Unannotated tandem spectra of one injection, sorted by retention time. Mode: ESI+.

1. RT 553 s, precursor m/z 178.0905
strong (>30%): 95.0327 103.0502 104.0481 105.0513 106.0588 108.0467 109.0444 117.0553 134.0599
medium (5-30%): 115.0541 116.0495 118.0604 135.0629 160.0771

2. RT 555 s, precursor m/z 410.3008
strong (>30%): 410.2986
medium (5-30%): 394.2864 395.2809 408.1737
weak (<5%): 99.1004 105.1239 106.1006 109.0289 123.1027 213.0878 255.2611 275.2079 322.1380 328.1042

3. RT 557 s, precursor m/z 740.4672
strong (>30%): 740.4648
medium (5-30%): 259.0972 289.0949 309.1938 430.1941 442.4824 454.1469 457.1063 461.1350 478.2119 497.0944 723.4355 724.4417 725.4651

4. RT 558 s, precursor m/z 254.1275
strong (>30%): 91.0553 93.0493 108.0896 120.0813 124.0697 125.1191 131.0648 147.0841 237.1133

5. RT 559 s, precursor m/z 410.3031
strong (>30%): 98.0911 277.1683 368.1753 410.3010
medium (5-30%): 72.9927 264.1094 274.0916 303.1358 325.1569 349.2060 359.1414 378.2678 395.2965 395.7601

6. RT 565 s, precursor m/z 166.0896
strong (>30%): 104.0452
medium (5-30%): 84.9524 91.0631 106.1115 117.0502 118.0234 120.0806 126.0868 148.0700 148.1174 149.0829

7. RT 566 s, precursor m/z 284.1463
strong (>30%): 130.0645
medium (5-30%): 101.0592 103.0524 131.0699 132.0784 267.1046 282.1231
weak (<5%): 91.0499 107.0770 115.0507 147.0863 158.0526 265.1287 266.1173

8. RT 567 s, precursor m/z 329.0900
strong (>30%): 329.0892
medium (5-30%): 98.0975 105.0518 108.0471 122.0705 123.0765 147.0957 172.1364 270.0804 283.0970 285.1898 311.1356 313.1401 327.1707

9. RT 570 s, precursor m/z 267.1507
strong (>30%): 103.0516 121.0630 147.0923
medium (5-30%): 91.0496 93.0632 104.0524 120.0798 122.0673 131.0598 132.0659 148.0977
weak (<5%): 89.0433 94.0340 133.0634

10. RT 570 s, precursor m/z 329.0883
strong (>30%): 91.0474 105.0741 122.0760 123.0810 131.0643 132.0728 146.1022 150.0857 275.1447 303.0800 310.1045 311.1227 327.1587
medium (5-30%): 148.0935

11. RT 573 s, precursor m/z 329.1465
strong (>30%): 122.0354 147.0902
medium (5-30%): 94.0389 125.0209 132.0677 148.0916 150.0325 327.1573
weak (<5%): 98.0893 110.0353 111.0411 123.0568 131.0775 133.0632

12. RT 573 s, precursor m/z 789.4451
strong (>30%): 789.4451
medium (5-30%): 364.1572 436.2253 591.1230
weak (<5%): 130.0576 276.1154 336.1187 474.0860 478.2122 481.2296 492.1225 514.3609 530.1678 661.2749

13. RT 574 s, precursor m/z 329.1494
strong (>30%): 147.0919
medium (5-30%): 94.0364 109.0723 120.0760 121.0554 122.0322 123.0356 125.0179 132.0708 139.0363 148.0885 313.0902
weak (<5%): 91.0479 265.1448

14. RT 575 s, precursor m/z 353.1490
strong (>30%): 291.1130 303.1101 304.1149 335.1392
medium (5-30%): 122.0604 272.0905 290.0980 292.1137 308.1137 309.1202 321.1259 322.1336 322.2496 336.1382

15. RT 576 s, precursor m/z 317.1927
strong (>30%): 317.1917
medium (5-30%): 96.0399 110.0625 122.0972 125.0740 270.1803 273.1638 284.0752 298.1615 300.1729 315.1454
weak (<5%): 121.0620 296.9832 299.1877

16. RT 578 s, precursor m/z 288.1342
strong (>30%): 91.0703 99.0479 103.0490 108.0748 120.0787 132.0614 141.0755 143.0692 147.1039 156.0751 259.0896 271.1237 272.0927 273.9187

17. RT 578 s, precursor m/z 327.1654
strong (>30%): 122.0341 147.0956
medium (5-30%): 91.0481 94.0386 103.0593 108.0693 121.0587 132.0718 150.0322 181.0840 254.1391 284.1564 309.1004 325.1492

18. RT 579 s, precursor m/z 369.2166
strong (>30%): 105.0611 118.0638 124.0804 129.0555 146.0870 159.0957 279.8129 284.0645 292.0528 309.1012 325.1745 332.1470 353.1071 367.1492

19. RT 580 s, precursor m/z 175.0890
strong (>30%): 103.0366 104.0478 105.0380
medium (5-30%): 91.0361 94.9938 106.0540 117.0318 119.0647 132.9840 134.0503 147.0491 175.0860

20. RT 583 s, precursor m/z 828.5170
strong (>30%): 147.0819 304.0799 394.9940 398.1749 438.1696 442.2786 465.1069 485.1839 530.3116 574.3329 661.3679 662.3691 662.6379 812.4813

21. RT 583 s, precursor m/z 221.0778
strong (>30%): 115.0532 139.0524 140.0486
medium (5-30%): 93.0597 107.0524 109.0823 113.0339 114.0621 117.0569 126.0393 128.0515 135.0876 136.0927 192.0633

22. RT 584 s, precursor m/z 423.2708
strong (>30%): 277.1236 315.1049 328.1895 397.2481 406.1385 406.2652 421.2435 423.2689
medium (5-30%): 309.1778 355.1158 360.1603 371.2406 387.0992 408.2617

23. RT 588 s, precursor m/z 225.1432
strong (>30%): 115.0505 154.0646 155.0710 181.0743 182.0845 225.1440
medium (5-30%): 94.0620 114.0506 130.0734 132.0633 135.0932 141.0546 142.0594 166.0436

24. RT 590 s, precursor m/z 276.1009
strong (>30%): 276.1018
medium (5-30%): 107.0557 107.1105 127.0540 154.0635 260.0761 274.1197
weak (<5%): 118.0550 130.0596 141.0925 142.0622 203.8437 226.9518 274.2581

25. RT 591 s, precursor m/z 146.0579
strong (>30%): 91.0499 117.0719 118.0608 131.0554 132.0611
medium (5-30%): 89.0358 89.9474 91.9084 92.0506 106.0620 115.0344 119.0627

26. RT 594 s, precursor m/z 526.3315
strong (>30%): 106.0628 109.0406 135.0849 136.0542 265.1144 283.1743 296.0876 309.1747 310.1989 321.1372 348.0819 415.2560 419.2591 523.3052

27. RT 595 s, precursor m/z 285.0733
strong (>30%): 285.0741
medium (5-30%): 109.0735 124.0184 125.0248 165.0195 254.0851 259.2477 266.1171 269.1475 270.0499 271.0700 283.1581
weak (<5%): 147.0936 180.8504

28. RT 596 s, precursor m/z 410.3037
strong (>30%): 410.3020
medium (5-30%): 98.0921 395.2828
weak (<5%): 122.0570 145.0814 161.1137 278.1226 352.2532 363.1267 382.3193 392.2844 394.2662 396.2921 408.2583

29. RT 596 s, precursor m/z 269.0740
strong (>30%): 269.0726
medium (5-30%): 104.0479 115.0502 116.0559 130.9553 166.0854 167.0920
weak (<5%): 98.9066 109.0840 128.0628 147.0967 154.0726 220.1016 267.1458

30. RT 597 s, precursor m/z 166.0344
strong (>30%): 92.9730 96.0635 102.0380 105.0614 111.0129 164.0661 166.0326
medium (5-30%): 94.9978 106.0497 107.0466 114.0291 124.0677 130.0616 148.0687

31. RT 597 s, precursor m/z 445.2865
strong (>30%): 112.0149 134.0563 146.0512 286.1457 291.1475 301.1014 305.0816 310.0759 347.0548 401.2075 426.1848 428.1834 443.1765 443.2804

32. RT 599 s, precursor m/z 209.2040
strong (>30%): 127.1240 209.2034
medium (5-30%): 70.9945 91.0476 103.0519 108.0762 114.0717 115.0777 130.0594

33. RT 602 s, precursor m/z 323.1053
strong (>30%): 116.0501 118.0610 120.0795 130.0593 144.0452 263.1098
medium (5-30%): 95.0798 104.0463 117.0741 174.0506 304.1612 306.1436 307.1161 321.1810

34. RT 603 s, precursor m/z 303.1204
strong (>30%): 285.1077 286.1046
medium (5-30%): 100.0751 109.1041 131.0572 137.1009 228.0732 253.0824 267.0915 273.0980 275.1211 284.0922 288.1205 301.1278

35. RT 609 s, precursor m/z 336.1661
strong (>30%): 130.0627 147.0919
medium (5-30%): 91.0485 103.0523 115.0490 117.0602 118.0601 132.0842 143.0665 144.0802 334.1755 336.1657
weak (<5%): 146.0723 277.0914

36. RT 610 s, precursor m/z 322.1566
strong (>30%): 322.1533
medium (5-30%): 103.0512 106.0617 120.0390 128.0406 130.0617 132.0644 147.0933
weak (<5%): 104.0492 118.0645 129.0444 131.0659 149.1021 281.1381

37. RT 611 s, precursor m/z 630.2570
strong (>30%): 130.0614 299.1210 304.1238 305.1263 428.1726 449.1836 467.1846 468.2083 586.2345 594.2401 612.2571 613.2816
medium (5-30%): 276.1398 602.2673

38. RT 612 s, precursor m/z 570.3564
strong (>30%): 92.0538 145.0875 147.0891 162.0709 289.0701 335.1029 383.2392 393.1508 415.2449 427.2428 435.2241 459.2780 485.3954 504.2657

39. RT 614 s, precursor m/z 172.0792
strong (>30%): 102.0430 103.0515 128.0453 129.0547 130.0610 144.0832
medium (5-30%): 115.0539 116.0630 117.0650 145.0616
weak (<5%): 103.1326

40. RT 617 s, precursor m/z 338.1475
strong (>30%): 120.0414 336.1682
medium (5-30%): 93.0558 103.0542 109.1040 130.0645 148.0778 266.0911 267.1075 279.1446 280.1593 295.1739 319.1481 335.1382

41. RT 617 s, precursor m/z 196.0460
strong (>30%): 94.9936 97.0154 104.0479 108.0030 109.0103 110.9898 111.9963 117.0554 120.0443 124.0133
medium (5-30%): 98.0111 103.0548 115.0607 181.0171

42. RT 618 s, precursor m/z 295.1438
strong (>30%): 295.1458
medium (5-30%): 103.0543
weak (<5%): 96.0364 102.0432 122.0829 131.0592 132.0704 147.1198 148.1355 162.0718 164.0977 255.1189 267.1758 293.1516

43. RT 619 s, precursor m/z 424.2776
strong (>30%): 424.2772
medium (5-30%): 98.0897 99.0384 109.0744 136.0568 258.0778 310.1107 324.2222 327.1416 380.1863 405.1734 409.2622 410.2767 422.2494

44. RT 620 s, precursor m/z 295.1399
strong (>30%): 295.1427
medium (5-30%): 103.0512 107.0480 147.0956
weak (<5%): 104.0405 105.0641 120.0369 132.0619 146.0993 267.1580 275.0806 276.1000 279.0940 283.1197

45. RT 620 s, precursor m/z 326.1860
strong (>30%): 326.1861
medium (5-30%): 125.0777 298.1916 309.2912 324.2108
weak (<5%): 91.0496 96.0357 98.0710 109.1052 119.0384 181.1378 270.1925 277.2205 293.0614

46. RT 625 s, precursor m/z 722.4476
strong (>30%): 722.4459
medium (5-30%): 98.0938 250.0712 304.0814 316.1239 410.2968 411.3212 419.1471
weak (<5%): 97.0267 311.0838 367.2058 412.3145 456.3186 463.2223

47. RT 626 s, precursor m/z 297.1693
strong (>30%): 267.1619 297.1706
weak (<5%): 103.0539 108.0628 121.0025 121.0690 124.0690 147.0968 251.1221 252.1262 266.1555 268.1603 279.1441 295.1460

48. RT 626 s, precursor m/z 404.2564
strong (>30%): 404.2567
medium (5-30%): 120.0824 389.2474
weak (<5%): 93.0570 121.0908 134.0872 135.1123 258.0955 303.1494 328.1886 340.1148 360.3829 388.2379 402.2302

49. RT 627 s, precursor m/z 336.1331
strong (>30%): 290.1302 336.1338
medium (5-30%): 250.0726 257.0940 261.1169 262.1258 272.1226 273.1162 274.1074 291.1308 300.1139 318.1273
weak (<5%): 106.0014 275.1041

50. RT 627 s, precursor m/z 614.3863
strong (>30%): 410.3053 411.3065
medium (5-30%): 147.0967 290.1420 297.1767 318.2497 321.1948 371.2105 395.2776 396.2822 407.1239 434.1196 459.2640 500.2602

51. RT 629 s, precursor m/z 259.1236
strong (>30%): 259.1241
medium (5-30%): 91.0518 154.0637
weak (<5%): 92.0520 115.0522 117.0629 127.0557 128.0535 130.0646 153.0544 155.0601 181.0718 256.0945 257.1088

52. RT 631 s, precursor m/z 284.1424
strong (>30%): 96.0387 105.0353 107.0926 108.0760 109.0470 121.0912 134.0181 144.0344 145.0992 148.0776 267.1325 284.1436
medium (5-30%): 132.0629 268.0708

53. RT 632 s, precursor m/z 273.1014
strong (>30%): 273.1033
medium (5-30%): 255.0956 256.0911 271.0900
weak (<5%): 103.0507 104.0485 105.0599 115.0539 116.0513 128.0428 130.0728 253.0877 254.0833 257.1015

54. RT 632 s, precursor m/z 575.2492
strong (>30%): 120.0774 394.1685 395.1819 412.1768 502.1939 547.2607
medium (5-30%): 111.0602 136.0886 147.1293 273.1348 295.1809 329.1303 340.1508 413.1763

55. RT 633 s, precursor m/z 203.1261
strong (>30%): 115.0531 117.0594 144.0797
medium (5-30%): 91.0520 102.0396 103.0533 116.0617 118.0675 128.0522 129.0544 142.0612 143.0719 145.0837 155.0619

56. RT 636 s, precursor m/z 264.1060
strong (>30%): 103.0506 104.0571 115.0591 130.0625 141.0701 246.0895
medium (5-30%): 97.0047 112.0260 116.0551 129.0642 138.0378 147.0202 262.1292 264.1027

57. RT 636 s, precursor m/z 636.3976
strong (>30%): 133.0903 273.1498 275.0302 344.2255 368.7264 422.7425 468.1742 482.6617 565.2793 570.3197 582.3271 608.3742 621.6056
medium (5-30%): 118.1051

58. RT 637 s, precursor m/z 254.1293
strong (>30%): 254.1280
medium (5-30%): 106.0628 117.0591 120.0711 131.0585 132.0709 145.0732 147.0921
weak (<5%): 104.0499 105.0678 118.0612 130.0352 133.0653 173.0983

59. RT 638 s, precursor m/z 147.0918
strong (>30%): 104.0444 130.0579 132.0665 147.0935
medium (5-30%): 131.0635

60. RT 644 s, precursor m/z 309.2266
strong (>30%): 105.0693 116.0492 118.0632 137.0565 147.0925
medium (5-30%): 94.0329 119.0777 121.0572 122.0284 130.0644 247.0730 265.1759 283.1052 307.1539

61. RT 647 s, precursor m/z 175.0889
strong (>30%): 102.0458 104.0476 105.0459 118.0632 131.0589 132.0687 145.0719 147.0863 175.0878
medium (5-30%): 89.0309 106.0678 107.0418 117.0510 134.0524

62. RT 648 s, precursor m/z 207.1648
strong (>30%): 93.0545 105.9680 110.0414 110.1044 116.0562 117.0528 134.0176 143.0732
medium (5-30%): 65.9790 89.0538 118.0879 120.0760 122.0665 135.0194

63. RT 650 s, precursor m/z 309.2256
strong (>30%): 103.0475 107.0613 118.0594 121.0556 125.0563 136.0865 158.0602 263.1241 264.1442 267.1402 273.1043 283.0950 290.2085 293.0690

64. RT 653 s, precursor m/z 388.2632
strong (>30%): 388.2611
medium (5-30%): 120.0748 344.2356 360.2699 373.2269 386.1968
weak (<5%): 107.1065 147.0889 200.1330 267.1862 316.1639 345.2240 361.2658 372.2150

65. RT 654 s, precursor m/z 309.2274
strong (>30%): 101.0631 105.0622 107.0656 117.0924 121.0661 129.0373 172.0678 262.1324 277.1550 292.1318
medium (5-30%): 191.1007 267.0466 274.0422 307.1584

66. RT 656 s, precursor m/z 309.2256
strong (>30%): 105.0525 120.0760 173.0791
medium (5-30%): 87.0399 91.0587 101.0586 103.0568 103.9764 117.0982 132.0625 147.0823 191.0856 267.0733 307.1722

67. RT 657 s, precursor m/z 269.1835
strong (>30%): 269.1821
medium (5-30%): 94.0561 95.0678 106.0749 107.0599 108.0752 109.0769 121.0763 122.0768 123.0885 126.0569 135.0900 251.1800 252.0689

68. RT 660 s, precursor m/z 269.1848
strong (>30%): 269.1863
medium (5-30%): 95.0227 106.0587 107.0583 108.0919 109.0815 121.0756 122.0806 134.0829 147.0910 148.1028 192.1628 206.1747 251.1855

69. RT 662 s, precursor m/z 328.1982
strong (>30%): 117.0893 309.2191
medium (5-30%): 100.0761 118.0934 142.0583 147.0891 175.1289 237.2491 280.1672 283.1297 284.1354 310.2338 311.1077 326.1432

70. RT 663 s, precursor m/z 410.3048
strong (>30%): 410.3038
medium (5-30%): 98.0922 408.2814
weak (<5%): 99.0958 105.0770 116.0605 126.1209 311.1443 312.2759 339.2851 344.1173 354.0638 394.2738 408.7601

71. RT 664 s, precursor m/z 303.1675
strong (>30%): 267.1540 285.1438 303.1717
medium (5-30%): 106.0501 108.0703 121.0696 122.0781 135.0862 256.1628 268.0534 268.1533 287.1548 297.0642 301.1689

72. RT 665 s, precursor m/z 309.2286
strong (>30%): 87.0543 105.0594 121.0772 131.0750 145.0872 149.1144 259.0579 266.1023 275.0766 277.1407 280.0674 291.2280 293.1674 307.1873

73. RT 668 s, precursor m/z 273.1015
strong (>30%): 273.1025
medium (5-30%): 255.0933 256.0995 271.0835
weak (<5%): 115.0540 116.0480 117.0543 128.0464 129.0499 130.0648 143.0683 154.0636 243.0952 257.0959

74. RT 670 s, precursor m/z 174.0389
strong (>30%): 102.0509 103.0506 129.0532 174.0353
medium (5-30%): 95.9916 104.0544 115.0686 121.0432 133.0846 141.0552 145.0172 147.0251 148.0102 162.0419

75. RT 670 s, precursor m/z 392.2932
strong (>30%): 392.2935
medium (5-30%): 377.2691 378.2754
weak (<5%): 105.0660 121.0615 125.1209 270.2170 320.2357 348.2651 349.2705 362.2465 364.2999 376.2607 379.2724

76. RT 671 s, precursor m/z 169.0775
strong (>30%): 113.0345 115.0566
medium (5-30%): 90.0403 111.0206

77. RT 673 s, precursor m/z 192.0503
strong (>30%): 102.0450 103.0524 107.0464 129.0537 130.0635 174.0398
medium (5-30%): 104.0510 116.0437 121.0135 128.0493 131.0666 172.0280 173.0326 175.0394

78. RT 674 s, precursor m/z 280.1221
strong (>30%): 121.0538 131.0402 148.0672 261.0916 262.1108 263.1140 264.0876
medium (5-30%): 47.9947 103.0513 110.0582 123.0173 124.0621 140.9936 278.1234

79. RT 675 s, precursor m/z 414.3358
strong (>30%): 414.3362
medium (5-30%): 98.0934
weak (<5%): 99.0955 109.0995 126.1257 412.3209

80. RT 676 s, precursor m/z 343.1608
strong (>30%): 147.0943
medium (5-30%): 103.0531 107.0357 110.0595 113.0671 119.0856 122.0302 124.0502 132.0723 139.0395 145.0684 148.0559 260.1114 341.1927

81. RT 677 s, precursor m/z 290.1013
strong (>30%): 103.0430 114.0243 130.0612 132.0876 174.0794 175.0570 247.0751 256.9206 262.0462 263.0903 271.1441 272.1643 274.0583
medium (5-30%): 273.7377

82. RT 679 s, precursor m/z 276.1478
strong (>30%): 130.0639 147.0918
medium (5-30%): 103.0523 120.0783 131.0652 132.0668 148.0949
weak (<5%): 104.0525 106.0636 128.0489 133.0693 145.0746 146.0744 260.0787

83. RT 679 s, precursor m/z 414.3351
strong (>30%): 414.3349
medium (5-30%): 98.0924
weak (<5%): 99.0959 107.0829 126.1237 412.0672 412.3143

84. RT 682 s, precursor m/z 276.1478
strong (>30%): 130.0641 147.0922
medium (5-30%): 103.0505 120.0824 131.0648 132.0697 148.0907
weak (<5%): 102.0457 104.0522 105.0642 128.0596 133.0732 145.0772 260.0792

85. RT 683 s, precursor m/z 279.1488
strong (>30%): 105.0324 279.1458
medium (5-30%): 93.0694 103.0515 107.0588 120.0785 130.0620 131.0756 132.0676 147.0874 148.0969 262.1275 277.1656
weak (<5%): 104.0589

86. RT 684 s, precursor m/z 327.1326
strong (>30%): 147.0927
medium (5-30%): 120.0825 123.0482 132.0722 137.0742 166.0233 181.0495 296.1212 309.2685 327.1360
weak (<5%): 295.1015 308.1494 311.1045 325.1418

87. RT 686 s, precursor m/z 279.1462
strong (>30%): 105.0272 130.0626
medium (5-30%): 103.0456 111.0658 116.0516 123.0876 126.0989 137.0486 143.1153 145.1331 147.0952 148.0754 263.1393 277.1227

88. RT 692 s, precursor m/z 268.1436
strong (>30%): 268.1460
medium (5-30%): 120.0821 147.0913
weak (<5%): 100.0801 121.1003 122.0650 131.0615 143.0478 145.0698 148.0922 159.0894 226.1436 250.1567 256.1028

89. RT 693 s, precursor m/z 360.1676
strong (>30%): 360.1678
medium (5-30%): 137.0732 147.0976 332.1765
weak (<5%): 91.0535 117.0503 118.0581 131.0552 146.0825 174.0469 281.1994 300.0163 314.0678 327.1385

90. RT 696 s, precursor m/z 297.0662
strong (>30%): 297.0699
medium (5-30%): 103.0494 105.0624 109.1261 146.0960 147.0444 150.0778 154.0657 167.0869 178.0539 255.0633 264.1260 265.0813 275.1508

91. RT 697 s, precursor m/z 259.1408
strong (>30%): 91.0575 94.0632 120.0704 123.1177 125.0366 130.0577 257.1603
medium (5-30%): 107.0549 117.0175 167.0141 173.1025

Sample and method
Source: Bacteria (unidentified marine isolate)
Mass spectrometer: micrOTOF-Q II
Preparation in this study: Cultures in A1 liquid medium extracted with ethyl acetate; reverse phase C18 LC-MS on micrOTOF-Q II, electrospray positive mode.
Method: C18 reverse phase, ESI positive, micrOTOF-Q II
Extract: ethyl acetate
Medium: A1 liquid medium
Insecticidal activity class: C
Material: bacterial culture extract
Data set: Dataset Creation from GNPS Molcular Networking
